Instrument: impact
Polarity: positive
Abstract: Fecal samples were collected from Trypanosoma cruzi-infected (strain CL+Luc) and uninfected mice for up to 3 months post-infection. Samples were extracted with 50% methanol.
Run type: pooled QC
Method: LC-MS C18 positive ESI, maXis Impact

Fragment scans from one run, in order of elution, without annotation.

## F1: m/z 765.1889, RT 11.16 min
99.0865	4
117.0963	5
157.1272	2
175.1383	4
186.1291	3
233.1789	3
352.2170	3
380.2503	3
381.2363	4
389.2548	4
391.2325	3
409.2701	6
410.2626	4
438.2935	4
439.2833	5
439.7834	3
447.2937	4
449.2728	3
467.3114	4
468.3009	5
496.3328	4
497.3255	5
497.8287	3
505.3375	3
526.3442	4
526.8461	3
554.3752	3
555.3663	4
563.3771	4
584.3848	3
621.4174	3
623.3961	3
679.4617	3
681.4390	3
737.5067	5
765.1896	100

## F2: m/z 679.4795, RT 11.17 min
87.0496	25
99.0863	21
108.0913	23
115.0810	30
117.0966	91
157.1095	22
157.1273	32
175.1368	48
186.1301	27
233.1792	36
313.2020	27
351.2287	18
371.2432	32
380.2505	33
389.2534	62
409.2703	45
409.7723	19
438.2905	56
438.7918	27
447.2946	100
467.3110	52
467.8158	22
496.3312	47
496.8344	18
505.3370	77
525.3586	30
554.8787	20
563.3779	82
564.3845	21
583.3969	18
621.4221	62
622.4224	21
676.9651	17
677.2153	30
677.4126	38
677.4606	38

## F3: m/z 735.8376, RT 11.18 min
117.0963	4
175.1369	4
186.1293	3
233.1790	3
361.2234	3
380.2487	3
389.2538	3
395.2549	3
409.2703	4
419.2638	5
424.2733	6
438.2922	4
447.2943	5
453.2940	5
467.3145	5
467.8150	3
477.3048	3
482.3198	6
482.8222	4
496.3285	4
496.8388	3
505.3358	5
511.3365	4
525.3536	3
535.3506	3
540.3593	3
563.3765	3
593.3908	4
621.4185	5
651.4327	4
679.4585	5
686.8016	3
687.1430	6
687.4753	5
709.4719	5
735.8391	100

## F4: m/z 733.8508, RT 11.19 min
99.0864	50
115.0814	61
117.0963	100
157.1275	60
175.1382	100
361.2226	45
380.2501	46
389.2515	56
395.2568	57
409.2701	73
419.2655	76
424.2760	88
438.2903	78
447.2939	74
453.2994	68
453.7966	49
467.3107	64
477.3054	61
482.3158	70
496.3314	81
505.3382	76
511.3408	46
540.3607	67
540.8613	43
563.3835	51
593.3890	54
621.4201	60
651.4279	57
679.4626	87
686.8047	70
687.1356	81
687.4755	70
709.4738	60
730.8295	63
731.1663	57
731.4999	54

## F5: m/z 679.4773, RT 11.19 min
81.0377	20
87.0503	25
99.0861	32
108.0913	25
115.0809	36
117.0963	92
157.1105	23
157.1259	32
175.1371	66
186.1280	23
233.1780	30
313.2032	22
331.2130	20
351.2282	19
371.2444	18
380.2506	52
389.2526	75
409.2706	65
438.2908	56
438.7947	23
447.2964	100
448.2967	22
467.3126	54
496.3329	41
505.3366	90
525.3541	38
554.3739	26
563.3776	75
564.3811	18
583.3989	18
621.4221	75
622.4255	19
676.9631	20
677.2144	28
677.4090	39
677.4612	39

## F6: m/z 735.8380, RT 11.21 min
99.0862	3
117.0960	4
157.1271	3
175.1374	3
186.1289	3
233.1794	2
351.2276	2
361.2206	2
366.2341	3
389.2533	3
395.2523	3
409.2704	4
419.2636	3
424.2752	4
438.2925	4
447.2948	5
453.2956	4
467.3109	4
477.3045	3
482.3150	5
496.3328	3
496.8370	2
505.3353	4
511.3362	3
525.3566	2
535.3469	3
540.3558	4
563.3762	3
593.3891	2
621.4186	3
651.4275	3
679.4608	4
686.8029	2
687.1390	3
709.4714	3
735.8373	100

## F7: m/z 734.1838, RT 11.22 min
99.0867	51
117.0963	100
157.1097	38
175.1375	69
186.1286	60
233.1799	52
351.2273	38
361.2231	61
366.2353	46
380.2486	48
389.2524	62
395.2534	52
409.2705	73
419.2643	57
424.2755	81
438.2917	69
438.7920	45
447.2962	93
453.2968	69
467.3120	52
477.3055	56
482.3177	80
482.8170	41
505.3350	56
511.3381	80
535.3468	63
540.3574	53
540.8606	44
563.3811	57
593.3875	51
621.4187	53
651.4258	63
679.4587	67
686.8062	63
687.1400	65
709.4725	66

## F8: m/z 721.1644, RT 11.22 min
117.0966	7
157.1281	3
175.1380	6
373.2430	3
375.2366	3
380.2520	4
389.2541	5
402.2665	3
402.7640	3
409.2697	4
409.7697	4
431.2818	7
433.2809	5
438.2916	5
447.2946	8
460.3042	7
467.3081	4
489.3253	6
491.3176	4
496.3326	6
505.3353	7
518.3456	5
547.3702	3
563.3771	5
607.4018	4
621.4237	5
665.4446	3
679.4595	4
701.4776	11
701.8171	16
702.1492	9
703.2301	4
703.4783	3
718.9797	3
721.1615	100

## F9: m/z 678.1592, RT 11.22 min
99.0866	11
108.0920	12
115.0813	11
117.0959	34
157.1274	13
175.1379	23
233.1780	13
313.2020	20
331.2116	11
351.2313	17
371.2423	13
380.2495	27
389.2545	23
409.2714	31
409.7775	12
438.2903	34
438.7897	18
447.2943	32
467.3097	28
467.8126	15
496.3307	19
496.8321	14
505.3357	40
525.3547	21
525.8585	13
554.3782	14
563.3819	27
621.4205	31
663.6965	10
674.4412	16
674.7009	93
674.9512	100
675.2035	63
675.4514	36
675.7026	15
675.9603	13

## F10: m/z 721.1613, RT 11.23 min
115.0799	4
117.0969	8
157.1272	3
175.1384	5
373.2400	3
375.2383	4
380.2500	3
389.2542	4
402.2638	3
409.2726	5
431.2820	4
433.2798	4
438.2910	6
447.2952	5
460.3071	6
467.3099	6
467.8123	3
489.3211	5
489.8333	4
491.3202	5
496.3369	4
505.3414	5
518.3469	4
525.8567	3
547.3637	5
549.3582	4
563.3790	4
621.4222	6
665.4503	3
679.4564	5
680.4663	3
701.4818	6
701.8173	7
702.1483	4
718.9802	4
721.1630	100

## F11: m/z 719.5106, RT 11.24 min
99.0862	37
117.0961	63
175.1382	57
186.1283	27
351.2309	28
373.2409	29
375.2363	38
389.2528	41
402.2678	25
409.2692	26
431.2835	30
433.2813	32
438.2906	45
447.2977	49
460.3051	43
467.3073	45
489.3204	50
496.3347	49
505.3389	41
518.3491	29
525.3530	41
525.8525	27
549.3677	26
563.3793	31
605.4129	25
607.3969	34
621.4144	34
665.4454	31
679.4613	40
701.4783	50
701.8126	36
716.1603	47
716.4916	100
716.8237	78
717.1578	25
717.4924	30

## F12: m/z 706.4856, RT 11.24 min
87.0500	5
117.0982	8
157.1259	5
313.1998	5
371.2452	6
380.2491	6
389.2555	7
409.2712	9
409.7756	5
438.2891	11
438.7908	5
447.2962	10
467.3119	8
467.8135	5
496.3308	8
496.8342	7
505.3356	8
525.3535	8
554.3796	5
563.3777	7
621.4205	6
679.4614	11
686.8047	70
687.1388	71
687.4766	40
687.8107	14
688.1423	5
702.8229	10
702.9778	20
703.1546	7
703.2296	27
703.4802	23
703.7270	15
703.9786	8
704.2263	6
706.4871	100

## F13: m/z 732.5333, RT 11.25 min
99.0867	42
117.0961	100
157.1279	44
175.1367	57
313.2004	40
366.2359	42
380.2496	46
389.2531	64
395.2545	59
409.2688	69
419.2643	63
424.2756	61
438.2904	70
447.2965	81
453.2959	92
453.7961	43
467.3114	58
467.8129	42
477.3054	62
482.3188	86
489.3222	42
496.3317	58
505.3363	67
511.3374	67
511.8380	48
535.3491	41
540.3590	48
563.3782	70
569.3819	46
593.3886	44
621.4177	81
651.4364	51
679.4600	59
706.4866	40
706.8183	41
709.4678	53

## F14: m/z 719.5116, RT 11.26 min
87.0498	37
99.0862	60
115.0805	37
117.0962	100
175.1386	91
373.2401	42
375.2392	45
380.2492	53
389.2558	79
402.2624	66
409.2704	71
431.2821	72
433.2798	69
438.2923	85
447.2935	87
460.3061	79
460.8035	41
467.3155	75
489.3247	71
491.3188	69
496.3357	68
505.3346	66
518.3436	62
525.3541	53
547.3684	37
549.3624	56
563.3741	83
576.3868	39
607.4032	53
621.4193	61
665.4442	82
679.4644	82
716.1494	60
716.4894	83
716.8242	66

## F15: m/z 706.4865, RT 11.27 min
117.0967	7
157.1085	4
175.1387	6
186.1306	4
351.2285	5
380.2533	9
389.2541	8
409.2721	9
409.7731	4
438.2922	10
438.7919	6
447.2964	10
467.3122	9
467.8163	5
496.3323	8
496.8337	5
505.3389	6
525.3546	6
554.3734	4
563.3792	6
621.4180	7
679.4620	10
680.4643	4
686.8050	36
687.1406	40
687.4749	20
687.8076	9
702.8145	4
702.9766	10
703.2271	16
703.4792	20
703.7240	11
703.9857	4
704.2367	4
704.4816	4
706.4857	100

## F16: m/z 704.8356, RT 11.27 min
117.0965	8
157.1275	6
175.1387	7
186.1296	6
226.9559	5
313.2017	5
351.2303	7
380.2494	7
389.2517	8
409.2733	10
409.7704	6
438.2917	11
438.7924	5
447.2956	14
467.3128	12
467.8121	7
496.3333	8
505.3374	11
525.3560	7
554.3736	5
554.8745	6
563.3774	11
583.4001	5
621.4221	7
679.4619	12
686.8040	34
687.1404	32
687.4775	13
701.4815	61
701.8138	100
702.1501	71
702.4839	38
702.8169	11
702.9789	19
703.2300	31

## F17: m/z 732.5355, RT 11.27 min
99.0868	56
117.0968	82
157.1267	59
175.1376	62
233.1796	49
361.2224	44
380.2494	52
389.2535	73
395.2552	71
409.2702	78
419.2639	57
424.2757	100
424.7776	45
438.2901	82
447.2960	85
453.2967	92
467.3156	84
477.3051	49
482.3167	100
489.3258	47
496.3344	82
505.3361	56
511.3380	96
525.3539	44
535.3461	49
540.3624	63
563.3766	60
569.3817	47
593.3894	57
621.4204	67
651.4307	68
679.4630	85
706.1531	43
706.4873	86
706.8243	65
709.4660	74

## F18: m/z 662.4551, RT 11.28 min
115.0814	32
117.0971	71
133.0896	29
226.9544	34
233.1813	28
381.2403	50
389.2560	31
409.2734	30
410.2654	40
438.2931	38
439.2866	36
446.2845	34
467.3111	36
468.3057	35
475.3135	44
490.3133	54
497.3151	42
505.3318	31
525.3560	34
549.3624	30
554.3654	30
563.3715	39
578.3646	34
583.3877	34
599.4050	32
609.3798	31
620.4146	29
642.9311	32
659.4446	36
659.6931	38
659.9391	35
660.1914	100
660.4427	46
662.4504	30

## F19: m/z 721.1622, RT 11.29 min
99.0863	2
117.0971	5
157.1278	3
175.1374	4
373.2423	3
375.2381	3
380.2484	4
389.2539	5
402.2632	5
409.2692	5
431.2825	5
431.7864	3
433.2795	5
438.2921	5
447.2924	6
460.3042	5
467.3121	5
467.8105	3
489.3235	5
489.8289	2
491.3201	4
496.3343	5
496.8333	2
505.3357	4
518.3466	4
525.3517	3
547.3638	3
549.3649	3
554.3768	2
563.3788	4
576.3857	3
607.4055	3
621.4207	4
665.4484	3
679.4620	4
721.1626	100

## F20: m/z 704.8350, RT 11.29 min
117.0956	24
157.1100	11
157.1262	13
175.1381	17
186.1291	11
226.9543	16
233.1783	11
313.2008	13
380.2490	20
389.2534	26
409.2711	26
409.7731	12
438.2938	31
438.7900	12
447.2940	32
467.3130	24
467.8133	12
496.3318	16
496.8336	14
505.3357	28
525.3546	17
554.3734	13
563.3775	27
583.3925	11
621.4185	24
679.4595	28
686.8033	48
687.1404	39
687.4681	17
701.4788	76
701.8165	100
702.1485	68
702.4821	30
702.8191	14
702.9768	28
703.2271	58

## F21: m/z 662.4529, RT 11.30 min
89.0652	53
99.0865	59
117.0963	100
133.0902	56
157.1281	73
175.1369	64
363.2014	48
389.2560	82
410.2563	57
424.2734	57
438.2915	52
447.2956	73
461.2974	86
463.2919	58
468.3030	55
482.3166	48
483.3059	63
497.3181	64
519.3345	59
525.3579	71
525.8574	52
533.3469	53
548.3586	59
563.3743	62
612.4219	51
621.4133	52
635.4247	56
659.4269	54
660.1862	88
660.4562	53

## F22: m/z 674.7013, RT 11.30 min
87.0503	8
99.0857	7
108.0916	5
115.0813	5
117.0957	13
157.1282	7
175.1374	8
233.1792	6
313.2033	7
380.2490	5
389.2559	9
409.2693	16
409.7676	5
410.2584	4
417.2581	4
431.2831	7
432.2744	5
438.2921	10
439.2777	4
447.2979	8
460.2991	4
467.3092	11
468.3074	4
469.3026	4
475.3027	5
489.3267	7
496.3318	10
505.3333	7
525.3552	6
541.3511	5
554.3727	4
555.3746	5
562.3665	4
563.3782	8
621.4124	7
674.7010	100

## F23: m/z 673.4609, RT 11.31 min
87.0488	19
99.0865	32
108.0923	17
117.0958	49
133.0914	16
175.1395	32
197.1177	18
389.2517	24
424.2756	17
431.2872	17
433.2790	26
438.2917	22
447.2931	27
454.2937	16
467.3040	23
489.3194	16
489.8252	17
505.3304	32
511.3454	16
518.3486	17
525.3524	22
533.3466	15
554.3653	16
554.8745	19
563.3671	29
621.4125	23
652.9392	20
665.4487	17
669.4034	21
669.9388	68
670.2059	71
670.4524	100
670.7056	50
670.9434	32
671.2100	22
671.4540	17

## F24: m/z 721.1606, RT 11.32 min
99.0859	3
117.0960	6
157.1260	2
175.1369	3
186.1290	2
233.1777	2
373.2393	3
375.2362	3
380.2460	3
389.2531	4
402.2612	3
409.2689	5
431.2823	5
433.2784	4
438.2916	5
438.7863	2
447.2941	5
460.3040	5
460.8076	3
467.3114	5
489.3221	5
489.8252	2
491.3185	4
496.3327	4
496.8324	2
505.3347	4
518.3473	4
525.3510	3
547.3648	2
549.3610	3
563.3768	3
607.3980	3
621.4200	4
665.4423	3
679.4598	4
721.1607	100

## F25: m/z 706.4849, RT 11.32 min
117.0965	6
175.1371	3
233.1789	3
313.2007	3
351.2262	3
380.2488	6
389.2536	6
409.2675	7
409.7680	4
438.2906	9
438.7918	4
447.2932	8
448.2987	2
467.3092	9
467.8107	3
496.3316	6
496.8330	4
505.3358	6
525.3517	4
525.8581	2
554.3744	3
563.3779	6
583.3915	3
621.4177	6
622.4218	3
679.4597	8
680.4598	4
686.8035	5
687.1362	8
687.4739	4
687.8052	2
702.9717	3
703.2235	6
703.4764	6
703.7262	3
706.4846	100

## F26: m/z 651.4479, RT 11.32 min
115.0807	54
133.0912	28
151.0939	27
158.9675	28
216.9261	26
226.9554	25
381.2404	25
409.2754	25
439.2834	26
454.2857	30
467.3162	36
467.8081	29
475.3001	28
482.3224	26
490.3190	32
504.3298	30
518.3429	30
519.3277	25
525.3505	25
533.3532	27
540.3570	26
555.3694	25
562.3721	29
569.3847	33
577.3694	32
584.3898	29
591.3886	38
595.3660	26
606.3922	27
648.4349	60
648.6754	33
648.7726	27
648.9315	42
649.1815	50
649.4323	53
651.4473	100

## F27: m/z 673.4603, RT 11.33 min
87.0509	20
99.0880	25
117.0972	32
175.1378	28
233.1784	26
313.2047	20
389.2588	23
402.2594	18
431.2861	19
438.2908	25
447.3005	37
460.3150	18
467.3120	26
467.8094	18
475.3076	20
489.3297	17
491.3228	18
505.3316	39
518.3481	20
554.3773	19
554.8737	20
563.3818	22
621.4109	18
652.9401	40
653.4404	19
669.9464	76
670.2072	91
670.4510	100
670.7012	45
670.9606	45
671.2191	17
671.4540	34

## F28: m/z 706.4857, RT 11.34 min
117.0960	5
157.1090	3
175.1376	4
186.1278	3
233.1791	2
313.2014	2
351.2278	4
371.2427	2
380.2484	5
389.2522	6
409.2680	7
409.7689	3
438.2900	10
438.7921	4
447.2922	8
467.3106	9
467.8118	5
496.3309	6
496.8332	3
505.3345	7
525.3532	6
525.8533	3
554.3712	4
563.3771	6
583.3955	3
621.4165	7
622.4218	2
679.4567	7
680.4626	3
686.8046	4
687.1395	4
702.9756	2
703.2259	5
703.4766	4
703.7276	2
706.4843	100

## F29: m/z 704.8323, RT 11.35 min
87.0496	30
117.0959	71
157.1074	34
175.1367	46
186.1281	33
233.1773	36
313.2019	31
331.2127	31
351.2271	34
380.2478	63
389.2531	70
409.2686	88
409.7693	40
438.2904	100
438.7919	40
447.2928	97
467.3106	99
467.8102	40
496.3304	66
496.8348	40
505.3335	67
525.3505	56
554.3743	37
554.8757	31
563.3762	74
621.4164	78
622.4222	29
679.4586	94
680.4610	32
686.7968	33
687.1315	32
701.4778	34
701.8140	51
702.1458	37
702.9729	52
703.2250	74

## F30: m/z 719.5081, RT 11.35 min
117.0962	100
157.1270	58
175.1360	84
186.1288	49
233.1793	52
373.2387	55
375.2359	55
380.2486	44
389.2521	80
402.2613	78
409.2694	79
431.2821	84
431.7838	49
433.2783	86
438.2907	70
438.7924	39
447.2936	88
460.3033	80
460.8024	50
467.3101	89
489.3211	82
489.8247	44
491.3169	69
496.3315	72
496.8321	43
505.3332	82
518.3422	76
525.3524	64
547.3600	49
549.3586	57
563.3739	61
607.4019	60
621.4185	75
665.4434	71
679.4600	85
680.4634	46

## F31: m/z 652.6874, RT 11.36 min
117.0949	3
186.1283	3
226.9545	3
395.2562	3
402.2611	3
410.2589	3
419.2651	3
424.2820	3
446.2824	2
453.2930	3
454.2919	3
461.2909	5
467.3089	4
475.3064	4
490.3181	3
497.3244	3
504.3293	4
512.3182	3
533.3480	3
540.3615	4
541.3539	3
548.3571	3
555.3600	3
562.3615	3
569.3754	3
570.3729	3
606.3962	2
649.4180	3
652.6851	100

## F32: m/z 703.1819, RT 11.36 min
117.0959	53
157.1267	27
175.1365	47
186.1280	29
233.1776	26
313.2022	26
331.2113	28
351.2277	32
371.2434	37
380.2476	48
380.7513	29
389.2535	68
409.2667	90
409.7712	39
429.2839	24
438.2899	100
438.7925	44
447.2945	84
467.3099	88
467.8121	50
496.3311	80
496.8315	41
505.3340	73
525.3517	55
525.8525	36
554.3710	39
554.8739	24
563.3762	67
583.3931	24
621.4170	71
679.4596	87
680.4632	27
699.9677	27
700.2155	33
700.4681	29
701.4803	40

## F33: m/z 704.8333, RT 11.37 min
87.0499	34
99.0856	26
117.0959	54
157.1254	25
175.1371	42
186.1282	33
215.1474	22
233.1783	29
313.2013	26
351.2262	27
371.2437	28
380.2493	65
389.2524	65
409.2698	80
409.7711	32
438.2907	80
438.7907	31
447.2949	100
467.3100	72
467.8127	43
496.3309	59
496.8345	41
505.3352	75
525.3508	53
525.8544	24
554.3726	34
563.3778	74
583.3942	22
621.4189	72
622.4252	26
679.4596	81
680.4648	28
701.4791	22
701.8123	29
702.9729	40
703.2258	49

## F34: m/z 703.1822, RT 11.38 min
99.0857	28
117.0962	61
175.1374	52
186.1302	33
233.1796	30
313.2008	30
331.2109	24
351.2288	36
371.2422	30
380.2485	60
389.2532	78
409.2697	89
409.7705	32
438.2907	100
438.7900	37
447.2947	99
467.3105	93
467.8116	65
496.3330	86
496.8314	43
505.3356	73
525.3522	51
525.8547	27
554.3704	39
554.8741	31
563.3758	69
583.3939	30
621.4189	86
622.4246	26
679.4599	87
680.4652	30
699.9712	28
700.2156	40
700.4715	42
700.7214	25
701.4775	24

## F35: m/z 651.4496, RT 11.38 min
117.0970	67
226.9558	54
255.1613	34
374.2390	36
389.2533	39
395.2591	38
409.2717	37
417.2601	49
453.2976	36
454.2820	37
460.2960	39
475.3076	35
482.3212	46
482.8250	33
491.3200	42
496.3222	45
497.3220	49
505.3310	39
511.3329	43
512.3264	42
518.3420	34
540.3622	34
541.3603	35
548.3636	40
562.3730	44
562.8937	35
583.4008	37
584.3762	40
591.3932	56
598.8951	47
648.4257	68
649.1912	41
649.4214	46
649.6796	34
651.4422	100

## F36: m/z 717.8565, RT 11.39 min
117.0966	87
157.1258	50
175.1372	77
186.1289	61
233.1800	45
351.2298	38
373.2379	41
375.2374	64
380.2498	65
389.2510	49
402.2625	91
409.2707	88
431.2847	87
431.7856	54
433.2781	88
438.2897	100
447.2957	77
460.3047	90
460.8027	39
467.3099	74
467.8148	44
489.3240	69
489.8243	38
491.3227	66
496.3300	73
505.3354	70
518.3446	51
525.3536	45
547.3594	45
549.3627	55
554.3724	42
563.3767	59
607.3998	50
621.4208	74
665.4473	53
679.4605	69

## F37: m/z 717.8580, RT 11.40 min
117.0962	91
175.1378	64
186.1282	42
233.1789	41
373.2404	50
375.2370	58
380.2524	58
389.2525	69
402.2645	100
409.2690	62
431.2836	97
431.7849	37
433.2799	80
438.2907	68
447.2967	79
460.3027	76
460.8045	34
467.3116	81
467.8135	42
489.3226	92
489.8239	42
491.3189	55
496.3329	53
496.8332	47
505.3378	71
518.3427	59
518.8487	35
525.3534	39
547.3675	64
549.3611	50
563.3781	57
607.4008	68
621.4183	77
665.4439	53
679.4610	61
680.4562	33

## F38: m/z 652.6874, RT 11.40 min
115.0807	3
117.0970	4
175.1376	3
380.2432	3
393.2120	4
395.2491	3
409.2725	3
409.7733	3
424.2776	3
440.2709	3
446.2961	3
447.2926	5
454.2911	3
468.2984	3
496.3222	5
497.3233	3
504.3276	3
511.3372	4
518.3475	3
563.3755	3
569.8710	3
591.3885	3
606.4000	3
609.3835	3
621.4135	4
649.4229	4
652.6863	100

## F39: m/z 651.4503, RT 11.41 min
115.0811	28
117.0969	40
158.9702	29
177.1147	24
226.9577	40
331.2092	26
389.2526	25
402.2569	31
409.2705	25
431.2831	27
439.2747	25
447.2918	45
467.3138	63
482.3194	27
489.3257	39
496.3329	41
496.8250	41
505.3297	28
525.3522	29
527.3414	26
533.3463	25
540.3583	32
548.3550	25
554.8768	25
605.4030	31
648.0869	25
648.4427	50
649.4168	69
651.4464	100

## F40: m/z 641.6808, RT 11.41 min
366.2298	3
373.2399	3
374.7243	3
380.2476	3
395.2530	3
409.7664	3
410.2651	3
417.2627	3
419.2619	3
431.2817	4
438.2925	3
439.2782	3
453.2905	4
475.3110	3
482.8171	3
490.3158	3
496.3401	3
503.3211	3
511.3388	5
525.3555	4
526.3547	3
526.8428	3
533.3501	4
540.8555	3
555.3795	3
569.8771	4
593.3895	3
638.4308	3
641.6807	100
